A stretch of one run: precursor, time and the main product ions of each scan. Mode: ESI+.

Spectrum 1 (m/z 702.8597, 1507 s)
#ProductMz,Height
90.9762,59.7
158.9650,26.2
184.1130,4.4
226.9522,100.0
227.9553,5.1
294.9342,6.6
297.1094,4.4
362.9246,8.6
504.4600,4.9
700.6761,6.9

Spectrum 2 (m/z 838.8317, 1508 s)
#ProductMz,Height
90.9766,100.0
99.0831,6.7
158.9629,27.5
160.1100,6.7
226.9513,60.4
237.1397,7.7
294.9352,7.9
362.9256,49.0
430.9162,28.7
498.8959,7.6

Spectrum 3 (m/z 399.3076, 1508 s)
#ProductMz,Height
81.0183,18.5
90.9758,7.8
94.0257,20.9
97.1045,7.4
129.9909,9.6
135.0009,9.0
194.1163,11.6
217.1048,10.4
284.1317,8.8
399.3085,100.0

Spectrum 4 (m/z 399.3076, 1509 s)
#ProductMz,Height
74.0983,9.4
81.0176,33.0
94.0312,10.0
108.0412,8.8
156.0790,8.6
161.0978,9.4
176.1097,8.8
190.1206,11.3
236.1293,8.4
399.3081,100.0

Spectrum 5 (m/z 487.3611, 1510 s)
#ProductMz,Height
80.9471,5.6
81.0171,8.9
108.0412,5.1
150.0893,9.3
165.1127,24.3
210.1095,7.1
216.9207,6.3
217.0771,6.6
308.1455,6.8
487.3603,100.0

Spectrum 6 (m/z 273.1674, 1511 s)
#ProductMz,Height
59.0610,10.7
101.0711,10.9
102.1284,6.6
118.0668,8.0
130.0681,6.8
132.9854,6.1
133.1004,6.8
145.0537,9.4
160.0744,8.4
273.1694,100.0

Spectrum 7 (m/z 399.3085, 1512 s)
#ProductMz,Height
69.0427,5.1
81.0177,41.7
101.0711,6.0
102.0756,5.9
108.0429,7.4
187.1485,5.5
194.1155,7.1
197.9753,5.9
386.2035,8.2
399.3078,100.0

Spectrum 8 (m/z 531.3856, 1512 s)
#ProductMz,Height
118.0687,5.7
158.9624,4.6
203.0776,4.6
226.9530,12.2
248.1535,4.9
261.0432,4.6
264.1752,4.4
308.2327,7.0
529.4536,7.5
531.3860,100.0

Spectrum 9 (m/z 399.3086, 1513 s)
#ProductMz,Height
69.0443,8.0
81.0178,18.0
94.0265,7.1
95.0317,6.3
158.9685,5.3
165.1132,7.8
208.1288,5.5
210.1071,5.3
226.9529,7.8
399.3079,100.0

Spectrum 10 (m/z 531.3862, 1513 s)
#ProductMz,Height
90.9773,11.9
158.9655,10.3
184.1126,5.3
203.0835,4.5
226.1471,4.6
232.1180,4.7
355.3155,4.4
529.4354,4.5
529.4572,4.7
531.3854,100.0

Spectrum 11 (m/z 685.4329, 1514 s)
#ProductMz,Height
73.0458,11.8
74.0948,12.4
141.0766,13.1
148.0328,12.4
237.1518,11.5
308.2388,13.4
644.5882,14.6
664.0287,16.9
683.5273,15.9
685.4337,100.0

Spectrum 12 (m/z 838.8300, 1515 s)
#ProductMz,Height
45.0337,8.5
90.9766,100.0
124.0845,10.5
158.9637,22.4
226.9512,99.6
228.1715,9.4
292.9263,8.9
294.9396,17.8
362.9262,53.1
430.9113,32.3

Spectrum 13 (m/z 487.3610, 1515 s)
#ProductMz,Height
101.0701,5.1
146.0168,4.9
158.9666,8.6
170.9611,4.7
194.1133,12.6
211.1304,6.1
226.9513,6.4
346.2554,7.4
374.2951,4.9
487.3594,100.0

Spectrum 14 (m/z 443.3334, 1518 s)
#ProductMz,Height
59.0470,3.7
87.0545,3.6
146.0973,4.4
187.0900,3.7
226.9511,4.0
244.1332,3.7
247.1358,4.3
275.1085,4.1
340.1900,4.0
443.3348,100.0

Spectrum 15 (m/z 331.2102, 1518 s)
#ProductMz,Height
97.0672,11.1
121.0124,13.1
158.0939,16.3
159.0964,6.9
160.0130,7.1
184.1201,8.3
286.1450,9.4
299.1533,9.0
301.1674,21.9
331.2079,100.0

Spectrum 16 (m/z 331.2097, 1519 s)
#ProductMz,Height
121.0860,5.0
157.0908,7.1
158.1006,9.6
159.0988,3.8
174.1353,4.0
259.1304,4.5
291.0015,4.9
299.1592,4.6
315.1661,4.0
331.2080,100.0

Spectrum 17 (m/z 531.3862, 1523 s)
#ProductMz,Height
71.0839,6.3
90.9741,6.4
158.9653,7.9
170.9892,5.9
171.0038,4.2
203.0793,5.0
226.9507,8.8
236.1443,7.2
330.1624,4.6
531.3863,100.0

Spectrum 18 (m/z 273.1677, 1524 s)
#ProductMz,Height
93.0628,7.9
117.0576,8.1
130.0665,8.3
131.9623,8.5
147.0013,12.1
159.0702,8.8
172.0778,7.6
173.0789,11.2
205.0453,8.1
273.1666,100.0

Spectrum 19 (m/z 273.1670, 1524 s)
#ProductMz,Height
57.0682,7.4
97.0286,7.2
101.0727,8.9
130.0673,10.5
131.9619,8.0
147.0621,7.6
150.9547,9.1
172.0758,13.3
214.0966,8.6
273.1668,100.0

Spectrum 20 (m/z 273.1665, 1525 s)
#ProductMz,Height
101.0727,7.3
120.0418,7.5
131.9644,16.3
147.0007,6.3
159.0674,17.5
172.0796,6.3
173.0785,8.8
230.1353,7.3
258.1271,8.0
273.1674,100.0

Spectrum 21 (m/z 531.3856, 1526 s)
#ProductMz,Height
81.0691,5.1
105.0714,5.4
120.0829,5.1
158.9634,5.9
220.1124,5.4
240.1731,5.9
258.9556,9.7
269.2115,6.0
390.3141,5.3
531.3865,100.0

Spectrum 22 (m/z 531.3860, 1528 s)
#ProductMz,Height
70.0668,4.0
90.9757,4.4
101.0742,3.7
158.9621,4.0
174.1271,3.9
226.9507,4.5
276.1707,5.4
348.2624,5.0
371.2029,4.1
531.3875,100.0

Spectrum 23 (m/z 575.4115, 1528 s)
#ProductMz,Height
174.1279,6.7
184.1127,7.1
224.1370,5.4
238.1569,10.1
267.0943,5.5
303.1552,5.7
307.1394,5.4
319.2223,5.2
328.2968,5.8
575.4106,100.0

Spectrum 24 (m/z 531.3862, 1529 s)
#ProductMz,Height
90.9791,10.4
120.9657,5.4
158.0978,5.5
187.1307,4.9
200.2014,4.9
222.1281,6.8
244.9320,4.8
259.1283,5.2
365.1948,5.9
531.3859,100.0

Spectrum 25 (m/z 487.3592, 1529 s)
#ProductMz,Height
80.9463,4.3
81.0171,9.8
90.9775,11.2
165.1126,13.1
194.1147,9.0
216.9278,4.2
279.2516,3.8
318.2126,3.5
485.3802,4.4
487.3600,100.0

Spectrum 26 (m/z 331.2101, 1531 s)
#ProductMz,Height
127.0743,6.8
147.0707,7.5
171.1028,8.7
194.1176,13.4
195.1170,10.5
275.1968,7.1
285.1418,7.1
301.1705,7.1
316.1917,7.8
331.2091,100.0

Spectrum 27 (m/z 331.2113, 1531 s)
#ProductMz,Height
130.0663,6.9
158.0973,12.0
171.1063,12.0
174.1266,7.7
194.1189,13.9
258.1281,10.9
282.1269,8.8
286.1422,6.6
302.1749,7.5
331.2094,100.0

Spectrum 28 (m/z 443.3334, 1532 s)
#ProductMz,Height
70.0669,4.8
101.0730,3.9
182.0977,5.9
226.1559,4.2
273.1285,3.8
291.1614,4.4
298.1504,6.1
344.2339,3.6
401.2062,3.9
443.3336,100.0

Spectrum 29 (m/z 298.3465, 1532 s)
#ProductMz,Height
46.0648,11.1
71.0849,11.9
85.0990,11.6
90.9773,12.2
147.1185,11.1
159.0689,11.4
169.0788,11.4
184.0755,12.5
217.1940,11.9
298.3461,100.0

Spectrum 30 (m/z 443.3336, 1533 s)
#ProductMz,Height
60.0818,6.7
90.9786,8.4
101.0701,9.5
107.0710,7.1
114.0901,6.9
132.1049,6.7
136.1190,7.6
185.1212,7.2
242.1002,7.4
443.3343,100.0

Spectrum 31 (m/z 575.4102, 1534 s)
#ProductMz,Height
161.1335,5.2
174.9390,6.7
175.1309,5.7
261.1013,5.9
338.1916,6.3
342.1788,6.2
549.5278,5.4
559.3500,5.4
573.5215,6.0
575.4124,100.0

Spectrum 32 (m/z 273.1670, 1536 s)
#ProductMz,Height
89.0370,5.8
130.0663,14.0
158.0979,3.3
159.0679,9.3
172.0752,3.5
172.9913,4.0
205.0425,5.3
215.0637,5.8
219.1433,5.3
273.1676,100.0

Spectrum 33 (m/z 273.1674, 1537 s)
#ProductMz,Height
101.0584,7.5
103.9564,6.2
124.0883,5.5
130.0641,10.8
159.0665,17.9
170.0852,7.1
172.0775,5.9
174.1252,9.2
174.9673,5.3
273.1688,100.0

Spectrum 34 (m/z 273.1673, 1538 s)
#ProductMz,Height
99.0448,3.0
144.0489,6.1
145.0546,3.3
148.9780,3.2
159.0689,14.0
172.0789,7.5
181.0905,3.6
187.1328,8.0
214.1105,4.3
273.1672,100.0

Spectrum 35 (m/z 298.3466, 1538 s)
#ProductMz,Height
72.0801,17.6
74.0956,14.7
80.0230,7.0
158.0963,11.9
163.0372,5.3
172.0775,20.0
184.0759,14.3
195.1211,6.8
231.0959,11.9
298.3468,100.0

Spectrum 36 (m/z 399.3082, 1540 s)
#ProductMz,Height
72.0436,5.1
81.0185,7.0
148.0877,5.4
158.9648,5.9
163.0371,5.4
181.0798,5.7
217.1069,6.3
361.3207,5.8
383.2254,5.2
399.3069,100.0

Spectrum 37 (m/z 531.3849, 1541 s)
#ProductMz,Height
90.9770,5.3
158.9636,7.2
189.1022,4.9
203.0851,4.7
226.9594,5.1
278.1906,5.3
334.2550,5.1
376.2921,7.3
529.4600,4.9
531.3868,100.0

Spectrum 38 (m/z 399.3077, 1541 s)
#ProductMz,Height
81.0181,28.6
94.0267,11.9
151.0956,6.5
154.0672,7.0
158.9651,8.5
165.1107,7.3
190.0672,6.0
197.0587,6.2
236.1250,7.9
399.3083,100.0

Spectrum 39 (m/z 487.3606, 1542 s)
#ProductMz,Height
80.9463,5.7
81.0176,8.6
101.0705,6.6
103.0125,5.1
150.0896,5.3
165.1130,13.9
194.1180,10.7
209.1071,5.1
226.9534,7.3
487.3612,100.0

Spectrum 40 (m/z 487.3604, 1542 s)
#ProductMz,Height
81.0177,7.9
90.9760,14.7
150.0872,5.5
165.1149,13.6
174.1261,8.9
176.0645,5.5
194.1160,15.6
216.9232,6.1
441.4101,5.6
487.3613,100.0

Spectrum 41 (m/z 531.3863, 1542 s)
#ProductMz,Height
90.9768,17.6
158.9647,11.8
179.0709,5.4
210.1271,5.5
261.0710,9.3
462.4053,5.4
486.4105,5.7
529.4438,6.2
529.4577,6.4
531.3870,100.0

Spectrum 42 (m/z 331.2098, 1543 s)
#ProductMz,Height
98.9853,11.3
144.0800,7.5
158.0939,7.5
194.1121,9.4
275.1602,9.4
300.1700,9.0
301.1691,10.4
315.1582,7.5
315.1877,10.8
331.2098,100.0

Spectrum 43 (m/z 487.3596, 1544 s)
#ProductMz,Height
81.0159,11.6
90.9766,8.7
101.0744,7.4
109.0114,5.1
153.0623,5.9
165.1153,11.7
194.1150,11.8
204.1034,5.9
226.9555,6.9
487.3613,100.0

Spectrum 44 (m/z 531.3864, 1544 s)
#ProductMz,Height
90.9760,14.5
185.0718,7.4
203.0813,10.6
225.1532,7.7
242.1909,6.6
252.2610,6.8
446.3708,10.6
490.3391,7.7
529.4705,9.1
531.3881,100.0

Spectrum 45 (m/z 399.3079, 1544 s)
#ProductMz,Height
81.0190,14.8
81.0521,9.8
90.9755,9.9
108.0921,6.9
136.0440,5.7
150.0854,6.2
165.1150,10.3
194.1132,5.4
207.1097,5.9
399.3076,100.0

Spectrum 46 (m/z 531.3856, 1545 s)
#ProductMz,Height
90.0623,5.1
186.0737,5.8
191.1224,5.4
236.1449,9.4
249.1491,5.8
304.2048,5.5
348.2672,7.0
474.3097,5.2
529.4554,8.3
531.3848,100.0

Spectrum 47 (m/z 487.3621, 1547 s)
#ProductMz,Height
60.0806,4.6
62.9843,5.2
86.0952,4.5
149.0196,4.4
165.1131,18.3
194.1139,20.3
197.1098,4.5
210.1124,5.6
284.0917,4.4
487.3611,100.0

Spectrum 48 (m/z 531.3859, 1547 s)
#ProductMz,Height
90.9776,5.0
132.9866,7.0
134.0975,6.7
158.9630,5.2
159.0033,5.0
174.1268,6.7
223.1329,5.0
228.1760,5.9
250.1587,6.5
531.3854,100.0

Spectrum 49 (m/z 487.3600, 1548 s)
#ProductMz,Height
81.0177,7.3
107.0721,4.4
109.0993,4.0
145.0010,4.2
165.1116,18.2
194.1170,16.6
205.0966,4.0
217.0027,3.9
277.1817,4.6
487.3601,100.0

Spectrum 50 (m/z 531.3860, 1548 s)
#ProductMz,Height
91.0564,5.9
104.9927,6.2
158.9662,6.4
215.0773,6.4
216.1770,7.4
250.1576,6.5
256.2045,7.6
267.1532,6.1
529.4568,5.8
531.3862,100.0

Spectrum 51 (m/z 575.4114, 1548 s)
#ProductMz,Height
90.9762,4.3
129.9884,6.5
149.1328,4.6
239.0882,3.9
294.2291,4.8
511.3060,4.5
535.2050,3.9
537.4335,4.5
573.5310,9.6
575.4142,100.0

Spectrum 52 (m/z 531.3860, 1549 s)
#ProductMz,Height
90.9776,21.7
130.1232,7.7
197.1204,7.5
198.1285,9.0
226.9515,16.0
238.1615,10.9
252.1715,7.5
296.1625,8.3
315.6784,7.2
531.3862,100.0

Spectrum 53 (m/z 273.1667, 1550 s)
#ProductMz,Height
95.0858,6.1
101.0748,6.7
104.0485,6.3
135.0041,5.9
149.9739,5.9
159.0711,8.1
170.0996,7.2
172.0779,22.8
176.9847,8.6
273.1678,100.0

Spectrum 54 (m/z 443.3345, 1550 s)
#ProductMz,Height
55.0545,4.7
60.0421,5.1
83.0842,5.6
101.0697,4.4
175.1312,6.1
260.1451,4.8
370.3477,3.6
403.2090,3.8
415.3460,3.5
443.3347,100.0

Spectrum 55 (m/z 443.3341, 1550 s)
#ProductMz,Height
93.0563,5.4
105.0682,4.3
132.9851,7.5
134.0970,4.3
159.1044,6.7
172.0324,5.1
185.0770,6.1
229.1094,7.0
427.2697,6.7
443.3352,100.0

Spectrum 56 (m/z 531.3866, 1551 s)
#ProductMz,Height
90.9770,11.8
147.1037,5.8
165.1142,6.5
173.0797,7.5
174.1260,6.1
226.9540,7.5
308.2416,6.8
320.2475,6.0
529.4824,5.8
531.3875,100.0

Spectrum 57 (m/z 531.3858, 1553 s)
#ProductMz,Height
119.0838,6.0
134.0897,6.9
158.9625,12.7
220.0975,6.0
222.1255,5.3
226.9529,7.4
258.9588,7.3
259.0090,6.2
377.3030,5.4
531.3853,100.0

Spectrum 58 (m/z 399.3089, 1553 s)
#ProductMz,Height
81.0177,27.6
85.0989,7.8
108.0412,16.0
109.0555,6.7
128.0528,6.8
135.1076,7.6
164.1098,10.5
174.1310,8.4
210.0908,7.4
399.3096,100.0

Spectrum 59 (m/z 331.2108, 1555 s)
#ProductMz,Height
62.0474,6.1
69.0684,7.9
109.0485,6.9
134.0955,25.2
144.0824,6.2
160.1106,10.0
240.2701,6.9
300.1603,5.9
315.1849,7.2
331.2111,100.0

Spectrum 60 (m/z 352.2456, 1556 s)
#ProductMz,Height
80.9472,11.4
81.0183,100.0
90.9764,26.6
94.0268,29.2
108.0429,5.3
122.0568,7.9
158.9642,6.1
194.1165,34.4
195.1220,8.1
211.1133,6.4

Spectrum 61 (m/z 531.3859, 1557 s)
#ProductMz,Height
90.9782,19.7
129.9894,6.0
158.9649,8.9
208.1215,8.4
223.1354,5.7
226.9516,11.9
237.1490,8.1
307.1341,6.3
525.4371,6.0
531.3844,100.0

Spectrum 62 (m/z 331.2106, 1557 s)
#ProductMz,Height
45.0326,10.5
122.0574,7.9
157.0892,12.4
162.0517,7.5
171.1044,10.2
172.1104,7.7
182.0979,19.7
285.1340,7.0
300.1594,7.7
331.2095,100.0

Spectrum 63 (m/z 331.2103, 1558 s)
#ProductMz,Height
81.0749,5.3
105.0329,6.1
155.0745,4.8
156.0813,11.8
158.0945,5.1
159.1004,6.5
299.1528,7.4
300.1588,8.2
301.1705,13.3
331.2112,100.0

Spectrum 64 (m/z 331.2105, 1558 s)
#ProductMz,Height
81.0689,6.5
121.0624,9.0
154.0643,6.4
157.0908,9.6
159.0952,6.7
171.1032,13.6
175.1298,7.4
265.1764,6.9
301.1717,8.7
331.2102,100.0

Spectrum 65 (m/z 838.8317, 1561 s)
#ProductMz,Height
90.9763,100.0
158.9639,10.1
174.1267,8.1
213.1625,6.3
226.9518,93.4
227.9570,9.3
294.9380,23.5
362.9261,33.0
430.9150,17.1
571.4153,6.8

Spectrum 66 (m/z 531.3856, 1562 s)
#ProductMz,Height
90.9773,12.2
147.1165,5.8
158.9643,6.8
178.0635,5.7
186.1291,7.3
194.1135,7.0
226.9507,10.0
264.1777,6.4
529.4634,12.4
531.3856,100.0

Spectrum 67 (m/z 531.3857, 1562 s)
#ProductMz,Height
55.0543,7.6
62.9831,9.4
90.9773,12.5
158.9643,8.4
225.0803,5.1
262.1591,5.2
266.1881,6.2
291.1218,5.1
346.7279,5.2
531.3857,100.0

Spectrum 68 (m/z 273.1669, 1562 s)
#ProductMz,Height
79.0532,6.1
81.0667,7.4
90.0541,7.2
91.0519,7.4
140.0505,9.6
145.9839,8.2
159.0659,15.2
172.0749,6.4
179.1446,9.2
273.1678,100.0

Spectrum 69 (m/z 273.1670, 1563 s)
#ProductMz,Height
84.0801,6.0
130.0685,8.4
133.9592,6.9
139.1326,6.6
158.9639,7.3
159.0701,13.2
172.0775,6.2
214.1237,5.9
229.1471,7.9
273.1683,100.0

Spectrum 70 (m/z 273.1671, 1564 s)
#ProductMz,Height
92.0625,4.3
103.9574,3.1
124.0898,4.1
130.0679,3.5
149.0945,2.8
159.0677,13.5
172.0882,3.3
172.9899,3.1
230.1377,2.5
273.1663,100.0

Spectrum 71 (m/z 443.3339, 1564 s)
#ProductMz,Height
106.0728,4.4
129.9888,3.4
137.0953,4.3
162.0623,7.0
247.1256,5.3
273.1518,3.3
377.1988,3.7
390.7285,5.6
398.1838,3.7
443.3347,100.0

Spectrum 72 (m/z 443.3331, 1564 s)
#ProductMz,Height
86.0950,5.1
109.0241,3.9
158.9684,4.0
174.1271,4.4
202.1204,4.6
241.0416,4.7
318.1814,4.0
329.1555,4.3
441.4312,4.0
443.3333,100.0

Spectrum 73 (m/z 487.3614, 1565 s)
#ProductMz,Height
81.0174,8.3
158.9664,5.4
165.1131,7.4
166.1178,4.8
194.1143,16.0
216.9232,8.2
226.9508,5.5
288.1771,4.4
306.2194,6.0
487.3613,100.0

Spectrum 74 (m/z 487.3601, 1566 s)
#ProductMz,Height
60.0433,5.3
81.0174,16.7
90.9769,9.8
122.0575,3.7
132.9870,4.4
165.1120,11.2
194.1151,10.7
205.0449,4.0
226.9553,3.7
487.3597,100.0

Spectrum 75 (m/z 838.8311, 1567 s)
#ProductMz,Height
71.0848,13.8
90.9770,83.3
158.9647,40.1
226.9513,100.0
294.9397,14.6
362.9271,49.6
363.9269,13.8
403.2244,11.7
430.9169,12.9
507.4137,11.2

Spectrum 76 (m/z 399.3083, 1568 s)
#ProductMz,Height
81.0175,21.7
85.9960,7.5
94.0247,6.5
135.0078,6.2
136.0715,8.7
165.1154,10.4
198.1341,6.7
265.1387,6.5
332.1528,7.1
399.3084,100.0

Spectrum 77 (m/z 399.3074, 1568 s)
#ProductMz,Height
66.0455,5.1
81.0175,29.9
94.0264,10.1
101.0720,5.5
136.0739,4.5
174.1294,5.6
192.0989,4.3
198.1292,5.5
286.2435,4.9
399.3088,100.0

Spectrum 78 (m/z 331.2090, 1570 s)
#ProductMz,Height
60.0543,4.6
121.1017,7.1
158.0955,11.6
160.1146,5.4
171.1052,5.4
174.1264,9.1
194.1147,12.0
272.1299,4.7
301.1705,4.6
331.2110,100.0

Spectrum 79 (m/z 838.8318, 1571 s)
#ProductMz,Height
90.9768,100.0
158.9671,9.5
210.1162,13.5
226.9517,82.4
294.9399,27.8
357.0631,8.1
362.9267,29.9
430.9152,26.9
499.2588,8.1
806.0792,8.4

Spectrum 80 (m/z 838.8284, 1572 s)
#ProductMz,Height
90.9768,100.0
99.0815,5.4
174.1269,5.6
226.9507,69.0
294.9391,16.1
362.9259,32.3
363.9349,18.7
430.9134,35.5
498.9080,6.2
836.7961,8.0

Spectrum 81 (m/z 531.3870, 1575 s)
#ProductMz,Height
157.0925,4.9
169.0766,4.7
212.1431,5.0
222.1282,4.4
226.1653,4.2
235.1363,4.6
236.1443,4.2
238.1572,5.9
258.9558,4.2
531.3864,100.0

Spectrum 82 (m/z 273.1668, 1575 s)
#ProductMz,Height
131.9619,5.8
147.0049,5.6
156.0823,6.0
159.0677,16.7
172.0731,6.8
195.1740,5.8
197.1598,6.4
202.0772,6.8
258.1291,8.6
273.1676,100.0

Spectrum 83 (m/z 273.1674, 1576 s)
#ProductMz,Height
101.0701,6.0
144.9805,4.6
145.0504,3.8
159.0696,6.4
162.9927,7.6
170.0581,5.0
172.0770,7.4
191.9965,7.0
204.0725,7.4
273.1666,100.0

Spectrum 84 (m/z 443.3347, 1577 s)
#ProductMz,Height
109.0325,6.4
119.0689,5.2
158.1197,5.8
158.9646,6.4
174.1247,5.5
247.1396,5.4
383.2165,5.2
399.2317,7.6
403.3126,8.6
443.3345,100.0

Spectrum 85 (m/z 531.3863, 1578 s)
#ProductMz,Height
89.0572,7.2
90.9770,5.4
158.9670,6.3
189.1040,5.5
196.1119,6.0
217.1048,7.2
488.4211,8.1
529.4619,6.1
529.5515,5.8
531.3862,100.0

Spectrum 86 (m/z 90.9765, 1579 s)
#ProductMz,Height
46.9863,14.8
62.0130,9.5
62.9283,100.0

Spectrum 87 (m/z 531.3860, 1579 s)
#ProductMz,Height
90.9763,19.7
158.9641,22.2
173.0536,8.5
174.1270,6.2
186.0946,6.3
203.0817,6.2
221.1202,6.8
248.1411,7.7
274.1198,7.1
531.3840,100.0

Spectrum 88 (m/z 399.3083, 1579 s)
#ProductMz,Height
81.0190,24.3
90.9786,5.7
109.0537,7.4
122.0588,5.9
198.1275,5.4
233.1220,6.5
257.1315,6.7
273.1051,5.4
294.2156,6.7
399.3086,100.0

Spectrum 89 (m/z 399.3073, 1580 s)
#ProductMz,Height
81.0177,18.1
116.1068,7.0
125.0955,12.9
150.0879,10.5
164.1014,9.2
194.1172,10.2
198.1262,10.2
231.1973,7.0
265.1790,7.1
399.3087,100.0

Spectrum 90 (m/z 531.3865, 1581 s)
#ProductMz,Height
90.9762,8.8
132.9872,4.2
158.9613,5.6
158.9693,6.1
176.0644,4.3
198.1276,4.7
263.1638,5.0
488.3076,4.6
529.4596,6.5
531.3860,100.0

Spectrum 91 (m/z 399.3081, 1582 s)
#ProductMz,Height
81.0177,14.9
90.9778,6.1
101.0758,5.2
136.0738,5.6
150.0895,6.4
158.9635,7.2
199.0945,6.0
271.2206,5.5
340.2476,5.6
399.3081,100.0

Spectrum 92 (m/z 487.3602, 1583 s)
#ProductMz,Height
57.0690,7.3
80.9481,5.8
81.0184,11.5
158.9648,5.9
165.1144,10.4
177.0488,6.6
189.1006,7.1
193.1080,5.4
217.0422,5.8
487.3607,100.0

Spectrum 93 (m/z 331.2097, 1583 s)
#ProductMz,Height
184.1140,4.7
197.0855,4.7
209.1153,4.6
232.0941,5.9
238.1581,6.5
243.2990,8.1
299.1566,6.5
301.1664,12.7
302.1847,5.6
331.2090,100.0

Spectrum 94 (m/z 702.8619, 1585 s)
#ProductMz,Height
90.9772,44.6
158.9647,18.7
211.1403,5.7
226.9522,100.0
228.9599,4.6
238.9947,4.8
294.9448,5.4
362.9292,9.0
430.9131,5.1
700.5748,5.3

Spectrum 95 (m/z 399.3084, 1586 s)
#ProductMz,Height
59.0604,13.4
69.0428,9.3
81.0182,14.6
96.9903,9.3
123.0462,6.8
158.9658,7.3
184.1080,6.6
205.0849,7.5
323.1946,9.1
399.3089,100.0

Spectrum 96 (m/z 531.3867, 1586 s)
#ProductMz,Height
85.1032,5.2
90.9779,10.4
101.0732,6.3
158.9649,7.5
161.1210,5.5
170.0976,5.3
200.1377,5.1
446.8075,7.9
529.4438,6.3
531.3855,100.0

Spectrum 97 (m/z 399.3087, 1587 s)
#ProductMz,Height
58.0655,8.0
59.0596,7.7
94.0270,13.2
122.0569,11.9
136.0757,10.1
137.0846,7.1
158.9649,10.6
165.1108,12.4
295.1167,7.7
399.3065,100.0

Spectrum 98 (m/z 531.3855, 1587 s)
#ProductMz,Height
90.9777,8.1
132.9919,4.7
172.9815,4.8
174.1293,9.7
190.0737,5.4
390.3220,7.8
396.2285,5.8
508.8828,5.5
529.4575,4.9
531.3871,100.0

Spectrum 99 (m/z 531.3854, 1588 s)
#ProductMz,Height
90.9781,13.4
93.0176,5.2
96.0805,5.1
158.9648,9.2
186.0755,6.7
264.1746,8.7
346.2521,5.1
390.3142,5.4
529.3914,5.9
531.3867,100.0

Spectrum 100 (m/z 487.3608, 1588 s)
#ProductMz,Height
80.9492,16.0
81.0190,18.2
90.9913,6.0
156.9538,5.8
185.0718,6.5
192.1020,8.3
194.1157,17.2
218.0965,5.8
307.2268,5.7
487.3603,100.0

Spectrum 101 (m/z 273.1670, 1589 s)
#ProductMz,Height
74.0592,6.4
80.9468,4.8
118.9731,4.0
159.0663,18.2
160.0769,6.1
172.0776,8.6
177.9890,5.3
198.0808,5.0
258.1293,5.7
273.1677,100.0

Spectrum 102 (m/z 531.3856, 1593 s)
#ProductMz,Height
90.9777,9.7
120.0795,6.3
156.0784,6.6
158.9671,10.3
226.9531,7.7
250.1584,7.2
280.1982,6.0
306.2184,7.8
416.3298,7.1
531.3861,100.0

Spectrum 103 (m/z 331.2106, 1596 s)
#ProductMz,Height
59.0476,9.0
65.0391,6.4
158.0955,13.7
159.1018,6.8
171.1049,10.2
174.1264,11.2
184.1173,7.1
258.1292,9.5
285.1436,9.0
331.2103,100.0

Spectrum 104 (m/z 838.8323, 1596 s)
#ProductMz,Height
90.9757,100.0
158.9641,57.9
174.1273,13.7
226.9507,98.2
329.1179,8.3
362.9262,49.4
426.0068,8.0
430.9142,45.5
666.4420,8.0
836.7970,8.3

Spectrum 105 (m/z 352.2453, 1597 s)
#ProductMz,Height
81.0175,100.0
94.0263,14.6
108.0417,9.5
122.0588,6.7
145.0784,6.8
150.0900,11.4
165.1125,25.1
179.1039,8.3
194.1151,59.6
195.1187,9.6

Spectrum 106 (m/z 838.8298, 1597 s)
#ProductMz,Height
90.9766,100.0
134.0993,8.8
158.9642,12.2
226.9522,92.2
294.9381,23.9
296.9420,10.0
362.9249,26.1
430.9131,37.8
437.2855,10.2
829.0533,11.0

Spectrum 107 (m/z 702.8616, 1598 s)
#ProductMz,Height
90.9757,53.6
158.9645,18.4
204.0876,4.8
226.9520,100.0
227.9577,6.0
294.9395,14.3
295.9398,4.1
362.9286,7.4
495.3173,4.1
700.6674,12.1

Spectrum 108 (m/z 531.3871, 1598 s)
#ProductMz,Height
90.9778,10.9
135.9928,8.5
213.0476,10.8
248.1423,8.7
265.1439,8.3
278.1903,8.3
326.6999,7.7
348.2699,10.8
390.3149,9.4
531.3855,100.0

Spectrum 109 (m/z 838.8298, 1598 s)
#ProductMz,Height
59.0477,8.9
69.0688,7.5
90.9763,77.7
139.0714,8.7
158.9673,18.6
226.9509,100.0
294.9445,11.0
362.9254,31.5
430.9114,41.0
604.0177,11.8

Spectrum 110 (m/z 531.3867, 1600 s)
#ProductMz,Height
90.9760,25.0
158.9640,18.5
175.0319,6.1
259.1307,6.1
288.2784,6.3
297.2470,6.9
303.2847,6.3
306.2228,6.3
529.4545,8.0
531.3859,100.0

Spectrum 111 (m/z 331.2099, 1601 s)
#ProductMz,Height
125.0996,7.0
128.9571,6.2
134.0973,16.5
143.0724,6.4
157.0891,5.9
158.0987,17.7
171.1040,13.7
258.1326,6.0
300.1589,6.7
331.2115,100.0

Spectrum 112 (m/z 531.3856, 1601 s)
#ProductMz,Height
90.9760,12.2
172.1163,9.2
175.1292,8.2
214.1611,8.5
240.1752,7.5
251.1618,8.4
331.2224,7.5
348.2733,7.7
529.4510,9.5
531.3864,100.0

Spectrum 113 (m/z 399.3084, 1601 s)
#ProductMz,Height
81.0177,24.5
90.9787,8.7
94.0277,7.4
95.0874,6.6
102.1301,9.2
160.1160,6.2
182.0949,6.6
253.1104,6.7
272.2389,6.6
399.3074,100.0

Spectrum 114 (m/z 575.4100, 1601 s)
#ProductMz,Height
97.0996,5.3
224.1451,6.4
237.1444,5.5
293.2024,8.3
297.2008,5.5
317.9244,5.8
448.3870,7.1
448.4165,6.0
573.5102,7.1
575.4113,100.0

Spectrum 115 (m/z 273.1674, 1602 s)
#ProductMz,Height
90.9775,5.9
102.1299,5.9
117.0580,6.2
130.0663,7.4
146.0563,6.4
159.0676,38.9
172.0748,11.7
184.1123,9.4
186.1372,6.0
273.1669,100.0

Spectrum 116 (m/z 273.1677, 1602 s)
#ProductMz,Height
62.9279,11.8
119.0072,5.4
130.0673,13.7
145.0517,6.2
158.0629,17.2
159.0678,24.7
167.1102,6.7
172.0754,44.0
256.1143,6.2
273.1667,100.0

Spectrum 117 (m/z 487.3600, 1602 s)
#ProductMz,Height
81.0175,15.5
83.0587,6.4
132.1013,4.4
158.9681,6.8
165.1125,12.7
194.1140,20.3
226.9547,6.6
416.2953,5.6
485.3688,5.1
487.3616,100.0

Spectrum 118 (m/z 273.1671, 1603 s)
#ProductMz,Height
90.9741,7.8
97.0661,9.4
130.0670,13.2
144.9804,13.7
158.0641,13.7
159.0679,23.4
172.9856,7.8
186.0954,8.1
191.0963,7.6
273.1658,100.0

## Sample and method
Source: Pseudomonas aeruginosa
Instrument: timsTOF Pro
Method: reversed-phase C18 LC-MS, ESI positive, timsTOF Pro
Material: bacterial cell pellet
Strain: isolate Psae1837
Extract: methanol
Time: grown to OD600 about 2
Medium: LB medium
Title: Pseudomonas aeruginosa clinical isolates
